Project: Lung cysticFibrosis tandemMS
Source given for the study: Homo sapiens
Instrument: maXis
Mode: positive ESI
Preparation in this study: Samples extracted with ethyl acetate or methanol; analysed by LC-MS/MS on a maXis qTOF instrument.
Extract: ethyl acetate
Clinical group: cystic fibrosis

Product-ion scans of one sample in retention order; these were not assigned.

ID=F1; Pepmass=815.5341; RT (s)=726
(146.984 45)|(174.942 41)|(184.073 45)|
(185.068 41)|(200.951 100)|(216.920 45)|
(226.950 45)|(283.878 47)|(323.100 39)|
(362.930 39)|(483.246 44)|(508.926 38)|
(537.908 72)|(603.506 39)|(612.916 40)|
(641.524 51)|(759.553 40)|(775.575 38)|
(811.593 58)|(812.528 47)|(813.495 62)|
(813.544 40)

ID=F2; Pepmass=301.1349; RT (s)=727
(187.052 81)|(215.023 89)|(229.067 75)|
(229.106 89)|(231.122 57)|(244.158 98)|
(283.178 67)|(284.182 100)|(299.103 68)|
(299.354 89)

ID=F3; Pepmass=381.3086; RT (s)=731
(98.985 100)|(164.154 64)|(226.958 87)|
(232.982 71)|(243.214 75)|(309.122 64)|
(379.165 64)|(379.216 89)

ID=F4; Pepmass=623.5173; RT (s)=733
(146.984 36)|(158.968 35)|(175.954 38)|
(227.957 36)|(250.248 48)|(262.250 55)|
(263.259 47)|(264.264 36)|(266.965 36)|
(311.326 36)|(352.891 37)|(401.946 37)|
(420.882 56)|(441.980 38)|(485.290 43)|
(507.132 42)|(540.883 39)|(583.311 35)|
(602.592 67)|(603.591 100)|(604.587 79)|
(621.511 38)

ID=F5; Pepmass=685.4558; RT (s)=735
(189.090 7)|(205.136 8)|(266.965 8)|
(283.150 7)|(286.017 8)|(299.055 7)|
(302.145 8)|(324.998 7)|(369.179 7)|
(431.094 8)|(475.865 7)|(478.886 7)|
(547.943 8)|(593.605 7)|(609.394 7)|
(663.461 7)|(665.461 7)|(676.620 7)|
(682.413 10)|(682.938 8)|(683.429 100)|
(683.523 7)

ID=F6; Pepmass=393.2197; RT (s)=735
(114.930 64)|(122.039 58)|(133.162 48)|
(154.141 57)|(197.970 49)|(198.996 45)|
(226.957 65)|(250.119 59)|(261.098 44)|
(263.053 44)|(265.962 49)|(275.213 57)|
(308.109 55)|(325.102 53)|(327.234 46)|
(332.875 46)|(357.315 41)|(365.153 66)|
(375.197 55)|(390.186 65)|(391.096 47)|
(391.196 100)

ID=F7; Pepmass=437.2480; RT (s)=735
(131.068 70)|(175.095 92)|(276.174 70)|
(301.969 100)|(303.225 83)|(312.299 68)|
(342.806 59)|(351.133 90)|(369.198 73)|
(379.196 84)|(390.337 56)|(393.401 56)|
(394.317 57)|(397.200 46)|(399.318 98)|
(405.095 57)|(434.397 84)|(435.098 89)|
(435.208 56)|(435.347 56)

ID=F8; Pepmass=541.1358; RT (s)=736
(214.926 50)|(215.098 46)|(225.039 38)|
(226.954 37)|(239.092 42)|(265.960 61)|
(270.964 38)|(281.052 38)|(283.053 100)|
(346.974 42)|(358.075 37)|(361.025 38)|
(415.042 51)|(417.023 61)|(458.948 71)|
(459.964 44)|(497.182 42)|(498.371 41)|
(506.125 39)|(508.302 41)|(539.274 48)|
(539.316 52)

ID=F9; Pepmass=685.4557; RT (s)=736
(149.046 5)|(156.074 7)|(184.114 5)|
(225.118 5)|(226.948 5)|(231.091 5)|
(243.117 6)|(403.235 5)|(443.383 5)|
(466.206 5)|(476.091 5)|(503.309 5)|
(563.230 5)|(574.409 6)|(598.329 8)|
(608.437 6)|(614.343 6)|(618.390 5)|
(618.494 5)|(618.622 6)|(682.593 6)|
(683.435 100)

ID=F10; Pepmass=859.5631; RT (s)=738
(117.965 42)|(156.870 37)|(226.951 100)|
(237.983 32)|(243.940 37)|(265.961 42)|
(362.924 57)|(381.076 35)|(404.915 38)|
(427.232 35)|(566.890 49)|(757.544 40)|
(769.773 32)|(775.430 42)|(787.839 47)|
(789.621 41)|(792.912 42)|(799.493 41)|
(813.457 33)|(856.609 36)|(857.197 34)|
(858.048 44)

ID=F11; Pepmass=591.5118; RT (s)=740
(133.087 52)|(173.081 45)|(226.950 88)|
(281.242 51)|(291.238 51)|(308.081 58)|
(311.087 50)|(335.187 44)|(355.197 44)|
(421.160 52)|(454.091 57)|(454.969 62)|
(466.146 50)|(525.287 100)|(547.256 72)|
(556.836 50)|(557.366 53)|(587.388 45)|
(588.410 51)|(589.321 44)|(589.358 52)|
(589.396 48)

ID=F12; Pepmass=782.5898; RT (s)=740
(107.086 7)|(122.097 40)|(146.984 31)|
(158.964 13)|(184.074 100)|(195.009 7)|
(226.952 10)|(239.252 8)|(362.921 9)|
(467.241 9)|(576.986 7)|(577.524 18)|
(599.505 9)|(599.626 7)|(694.846 7)|
(715.572 10)|(716.597 7)|(723.494 12)|
(763.663 7)|(777.438 8)|(780.545 10)|
(780.986 7)

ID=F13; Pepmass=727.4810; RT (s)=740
(136.043 20)|(158.964 16)|(256.951 16)|
(390.270 16)|(413.139 16)|(430.917 28)|
(546.831 16)|(553.073 18)|(587.794 18)|
(591.491 38)|(591.571 16)|(592.502 28)|
(594.944 16)|(617.040 16)|(672.856 20)|
(674.937 16)|(685.435 100)|(686.434 63)|
(687.440 28)|(705.443 16)|(725.415 22)|
(725.460 26)

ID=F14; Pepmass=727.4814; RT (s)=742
(134.998 31)|(146.978 34)|(158.967 31)|
(232.130 32)|(247.201 32)|(255.725 36)|
(306.146 29)|(311.179 28)|(313.274 27)|
(325.676 29)|(430.920 38)|(443.403 29)|
(466.829 28)|(591.495 61)|(591.563 32)|
(593.500 29)|(659.612 34)|(682.936 28)|
(685.433 100)|(686.435 63)|(687.432 33)|
(725.446 45)

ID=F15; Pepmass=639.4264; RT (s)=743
(134.996 42)|(165.017 46)|(230.115 42)|
(245.094 42)|(261.133 40)|(303.138 52)|
(311.317 62)|(313.267 43)|(363.926 48)|
(367.372 44)|(375.223 40)|(387.136 45)|
(391.207 58)|(436.829 53)|(450.253 49)|
(470.248 42)|(553.297 53)|(568.283 40)|
(569.311 100)|(600.068 45)|(637.355 65)|
(637.391 52)

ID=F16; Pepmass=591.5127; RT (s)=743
(121.065 44)|(122.054 50)|(173.077 65)|
(189.051 52)|(257.130 41)|(257.248 39)|
(305.279 46)|(320.929 46)|(363.163 44)|
(381.131 48)|(383.223 46)|(422.259 45)|
(453.226 38)|(525.278 100)|(526.286 79)|
(545.305 43)|(553.559 44)|(573.398 80)|
(588.444 42)|(588.584 45)|(589.389 88)|
(589.511 53)

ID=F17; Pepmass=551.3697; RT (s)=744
(122.083 46)|(122.098 45)|(127.148 42)|
(190.084 42)|(216.923 45)|(230.001 51)|
(280.258 43)|(281.950 46)|(299.364 55)|
(331.174 49)|(377.191 49)|(385.689 47)|
(425.236 52)|(468.227 44)|(475.964 42)|
(481.257 100)|(482.268 88)|(483.275 47)|
(486.096 54)|(548.493 89)|(549.356 60)|
(549.401 43)

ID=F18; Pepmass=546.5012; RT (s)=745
(133.089 33)|(165.090 43)|(188.024 35)|
(189.007 33)|(247.203 40)|(257.104 43)|
(326.991 47)|(343.207 33)|(371.160 36)|
(410.018 40)|(453.230 34)|(457.262 34)|
(481.256 100)|(533.302 33)|(543.278 53)|
(543.425 32)|(544.120 88)|(544.266 35)|
(544.495 36)|(544.594 36)|(544.780 36)|
(544.965 39)

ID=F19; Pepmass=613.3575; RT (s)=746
(170.089 25)|(203.063 21)|(237.768 19)|
(239.960 18)|(266.250 18)|(270.970 22)|
(340.305 22)|(469.361 27)|(529.211 20)|
(539.319 19)|(539.378 18)|(544.998 19)|
(545.416 20)|(546.487 100)|(609.375 19)|
(610.105 18)|(610.169 19)|(610.439 19)|
(611.269 19)|(611.318 27)|(611.356 50)|
(611.531 32)

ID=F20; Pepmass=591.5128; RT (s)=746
(133.025 34)|(133.084 34)|(158.963 39)|
(170.097 34)|(173.079 50)|(195.020 36)|
(247.201 40)|(334.350 36)|(434.247 37)|
(455.312 37)|(458.895 51)|(465.978 34)|
(503.255 35)|(525.296 69)|(570.514 39)|
(570.899 38)|(571.018 39)|(573.255 45)|
(573.402 71)|(588.357 73)|(589.395 100)|
(589.898 39)

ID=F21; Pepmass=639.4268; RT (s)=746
(153.000 32)|(158.960 30)|(216.926 30)|
(227.125 34)|(283.261 34)|(313.281 34)|
(463.782 40)|(528.251 31)|(550.484 34)|
(553.303 30)|(569.314 100)|(569.465 38)|
(570.324 51)|(571.322 39)|(574.317 35)|
(635.304 40)|(636.402 30)|(637.347 40)|
(637.399 41)|(637.440 37)|(637.523 37)|
(637.593 37)

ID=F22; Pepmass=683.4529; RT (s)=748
(143.013 43)|(157.086 38)|(158.970 39)|
(175.134 30)|(215.183 34)|(226.949 31)|
(232.094 30)|(330.328 33)|(341.030 32)|
(344.942 33)|(386.158 31)|(400.982 30)|
(407.887 33)|(420.891 30)|(546.481 74)|
(613.336 48)|(613.402 33)|(617.512 100)|
(618.514 34)|(649.434 35)|(679.481 57)|
(681.384 36)

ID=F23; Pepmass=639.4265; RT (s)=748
(158.958 42)|(165.091 76)|(184.076 48)|
(226.945 67)|(228.956 42)|(244.127 40)|
(265.963 54)|(311.291 49)|(313.271 45)|
(337.318 47)|(427.175 45)|(435.235 46)|
(472.106 46)|(478.173 46)|(542.916 60)|
(557.405 42)|(569.309 100)|(596.279 46)|
(634.869 41)|(637.415 62)|(637.544 54)|
(637.624 44)

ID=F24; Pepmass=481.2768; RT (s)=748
(98.061 57)|(122.067 35)|(150.025 38)|
(170.051 37)|(195.131 35)|(210.126 67)|
(225.160 37)|(243.121 37)|(294.176 37)|
(335.118 44)|(345.109 40)|(413.220 44)|
(416.145 36)|(422.345 44)|(441.298 68)|
(441.349 37)|(478.242 38)|(478.277 36)|
(478.799 51)|(479.230 41)|(479.272 100)|
(479.328 54)

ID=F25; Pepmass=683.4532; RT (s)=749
(226.953 55)|(257.096 34)|(265.170 32)|
(303.135 39)|(325.067 32)|(353.100 32)|
(419.235 37)|(429.093 32)|(473.317 39)|
(495.254 33)|(546.477 39)|(546.845 37)|
(613.332 100)|(617.154 42)|(617.253 38)|
(617.510 86)|(618.518 49)|(618.593 32)|
(619.390 34)|(620.514 42)|(635.616 35)|
(681.437 73)

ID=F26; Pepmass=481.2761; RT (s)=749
(217.105 89)|(240.142 52)|(298.082 49)|
(331.175 56)|(345.944 63)|(407.240 51)|
(408.144 63)|(414.228 100)|(435.222 55)|
(441.295 84)|(442.297 79)|(445.958 66)|
(456.298 72)|(478.538 59)|(479.182 52)|
(479.279 76)|(479.358 62)|(479.775 72)
